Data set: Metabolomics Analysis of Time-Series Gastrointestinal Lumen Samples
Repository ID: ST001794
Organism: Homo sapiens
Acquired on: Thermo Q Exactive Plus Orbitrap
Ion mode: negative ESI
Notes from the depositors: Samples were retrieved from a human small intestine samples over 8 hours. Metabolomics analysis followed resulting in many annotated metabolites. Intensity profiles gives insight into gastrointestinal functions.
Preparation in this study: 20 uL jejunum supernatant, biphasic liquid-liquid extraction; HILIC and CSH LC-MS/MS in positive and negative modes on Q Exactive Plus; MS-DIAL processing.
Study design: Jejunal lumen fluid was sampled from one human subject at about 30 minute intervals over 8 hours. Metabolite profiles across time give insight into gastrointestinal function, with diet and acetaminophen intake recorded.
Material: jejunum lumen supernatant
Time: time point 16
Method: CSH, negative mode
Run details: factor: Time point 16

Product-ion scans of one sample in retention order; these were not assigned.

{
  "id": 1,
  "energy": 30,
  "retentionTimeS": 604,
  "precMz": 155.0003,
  "mz": [72.9915, 73.0279, 133.7395],
  "intensity": [100, 8, 6]
}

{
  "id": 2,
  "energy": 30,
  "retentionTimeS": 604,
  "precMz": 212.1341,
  "mz": [92.0490, 134.0263, 136.0422, 141.0000, 146.0960, 148.1116, 156.0109, 197.9345, 212.1370],
  "intensity": [33, 6, 25, 36, 48, 100, 22, 6, 6]
}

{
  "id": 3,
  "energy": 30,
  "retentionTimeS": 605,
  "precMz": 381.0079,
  "mz": [73.9028, 174.9914, 201.1714, 217.0019, 217.0379],
  "intensity": [2, 14, 4, 100, 5]
}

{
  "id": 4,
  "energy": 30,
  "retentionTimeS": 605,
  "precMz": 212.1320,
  "mz": [92.0490, 134.0265, 136.0422, 141.0000, 146.0960, 148.1116, 156.0110],
  "intensity": [35, 7, 24, 33, 49, 100, 20]
}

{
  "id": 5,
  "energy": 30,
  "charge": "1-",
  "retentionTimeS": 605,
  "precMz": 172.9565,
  "mz": [76.9685, 154.9458, 172.9565],
  "intensity": [2, 100, 20]
}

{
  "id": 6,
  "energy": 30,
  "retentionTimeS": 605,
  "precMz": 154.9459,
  "mz": [72.9916, 75.4885, 103.1284, 154.9459],
  "intensity": [16, 1, 1, 100]
}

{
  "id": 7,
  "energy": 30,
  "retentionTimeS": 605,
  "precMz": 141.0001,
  "mz": [77.6810, 78.8806, 79.9037],
  "intensity": [96, 87, 100]
}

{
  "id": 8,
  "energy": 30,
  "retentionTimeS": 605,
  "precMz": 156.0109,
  "mz": [78.9720, 79.9794, 88.0022, 92.0490, 156.0110],
  "intensity": [1, 3, 1, 45, 100]
}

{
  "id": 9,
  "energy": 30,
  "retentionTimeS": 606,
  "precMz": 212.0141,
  "mz": [92.0491, 136.0421, 141.0000, 146.0960, 148.1117, 156.0109, 212.0103],
  "intensity": [34, 25, 36, 51, 100, 22, 5]
}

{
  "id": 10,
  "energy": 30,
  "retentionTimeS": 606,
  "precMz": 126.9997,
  "mz": [83.9543, 104.5486, 113.7166, 119.4529],
  "intensity": [87, 78, 100, 98]
}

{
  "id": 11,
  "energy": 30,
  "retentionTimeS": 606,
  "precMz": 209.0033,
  "mz": [76.9689, 84.9895, 117.9814, 126.9997, 127.0370, 141.0153, 166.9830, 191.0555],
  "intensity": [4, 3, 2, 100, 3, 22, 11, 3]
}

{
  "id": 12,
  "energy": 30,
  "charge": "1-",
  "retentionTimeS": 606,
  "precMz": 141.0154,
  "mz": [96.0186, 96.3808, 135.4914],
  "intensity": [100, 89, 80]
}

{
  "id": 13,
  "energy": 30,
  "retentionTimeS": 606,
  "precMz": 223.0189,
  "mz": [99.0049, 141.0153, 141.0524],
  "intensity": [4, 100, 4]
}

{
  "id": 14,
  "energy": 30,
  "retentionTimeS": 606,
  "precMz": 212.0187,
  "mz": [92.0490, 134.0265, 136.0422, 140.9998, 146.0959, 148.1116, 156.0109, 198.0625],
  "intensity": [31, 7, 25, 33, 52, 100, 23, 5]
}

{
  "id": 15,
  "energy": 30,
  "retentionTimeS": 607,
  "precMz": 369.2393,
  "mz": [84.9618, 164.1014, 203.0124, 254.9062, 290.0583, 342.7674],
  "intensity": [88, 81, 100, 92, 85, 75]
}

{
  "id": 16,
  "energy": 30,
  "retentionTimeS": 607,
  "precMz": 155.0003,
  "mz": [72.9916, 73.0278, 75.0256, 78.0841, 150.1942],
  "intensity": [100, 13, 6, 7, 6]
}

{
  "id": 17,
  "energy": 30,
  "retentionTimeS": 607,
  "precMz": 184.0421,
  "mz": [76.9684, 94.9789, 164.0165, 166.0315, 182.0260, 184.0421],
  "intensity": [6, 4, 1, 12, 1, 100]
}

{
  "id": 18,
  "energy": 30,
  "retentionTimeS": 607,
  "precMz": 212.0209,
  "mz": [92.0490, 134.0267, 136.0421, 141.0000, 146.0959, 148.1117, 156.0110],
  "intensity": [36, 6, 23, 34, 50, 100, 24]
}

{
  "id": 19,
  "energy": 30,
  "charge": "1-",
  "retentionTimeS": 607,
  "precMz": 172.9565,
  "mz": [154.9458, 172.9564],
  "intensity": [100, 22]
}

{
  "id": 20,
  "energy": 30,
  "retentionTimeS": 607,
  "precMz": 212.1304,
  "mz": [92.0490, 93.0328, 134.0268, 136.0423, 141.0000, 146.0959, 148.1116, 156.0108],
  "intensity": [33, 5, 7, 25, 35, 54, 100, 22]
}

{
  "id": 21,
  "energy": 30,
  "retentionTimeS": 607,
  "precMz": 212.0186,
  "mz": [92.0490, 134.0268, 136.0421, 140.9999, 146.0960, 148.1116, 156.0110],
  "intensity": [34, 5, 19, 31, 48, 100, 22]
}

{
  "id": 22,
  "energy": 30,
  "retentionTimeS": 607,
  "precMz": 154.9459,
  "mz": [72.9915, 73.0279, 94.9782, 154.9459],
  "intensity": [20, 2, 1, 100]
}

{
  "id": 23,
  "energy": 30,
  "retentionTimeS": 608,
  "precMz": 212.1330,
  "mz": [92.0490, 134.0264, 136.0422, 141.0000, 146.0960, 148.1116, 156.0110],
  "intensity": [26, 6, 25, 32, 46, 100, 23]
}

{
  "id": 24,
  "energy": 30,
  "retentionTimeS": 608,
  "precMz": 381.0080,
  "mz": [169.8128, 174.9915, 203.0170, 204.7856, 217.0020, 217.0273, 217.0396, 225.9762, 293.2534],
  "intensity": [2, 11, 2, 2, 100, 2, 9, 2, 2]
}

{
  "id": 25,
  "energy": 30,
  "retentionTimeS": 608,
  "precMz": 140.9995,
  "mz": [103.4688, 109.8237],
  "intensity": [86, 100]
}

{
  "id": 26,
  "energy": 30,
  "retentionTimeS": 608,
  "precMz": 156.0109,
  "mz": [78.9718, 79.9794, 92.0490, 156.0110],
  "intensity": [3, 2, 46, 100]
}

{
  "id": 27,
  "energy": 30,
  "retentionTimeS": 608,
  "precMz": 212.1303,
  "mz": [92.0490, 134.0266, 136.0423, 141.0000, 146.0960, 148.1117, 156.0112],
  "intensity": [32, 5, 25, 37, 48, 100, 25]
}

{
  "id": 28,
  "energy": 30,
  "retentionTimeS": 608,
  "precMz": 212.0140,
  "mz": [92.0491, 134.0269, 136.0422, 141.0000, 146.0960, 148.1117, 156.0112, 212.0113],
  "intensity": [32, 7, 24, 32, 49, 100, 25, 7]
}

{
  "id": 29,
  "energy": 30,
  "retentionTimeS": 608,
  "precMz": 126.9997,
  "mz": [81.0200, 81.7657],
  "intensity": [100, 94]
}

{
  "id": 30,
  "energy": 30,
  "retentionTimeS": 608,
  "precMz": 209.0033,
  "mz": [76.9684, 84.9891, 126.9997, 127.0357, 141.0156, 166.0348, 191.0553],
  "intensity": [4, 4, 100, 4, 24, 3, 3]
}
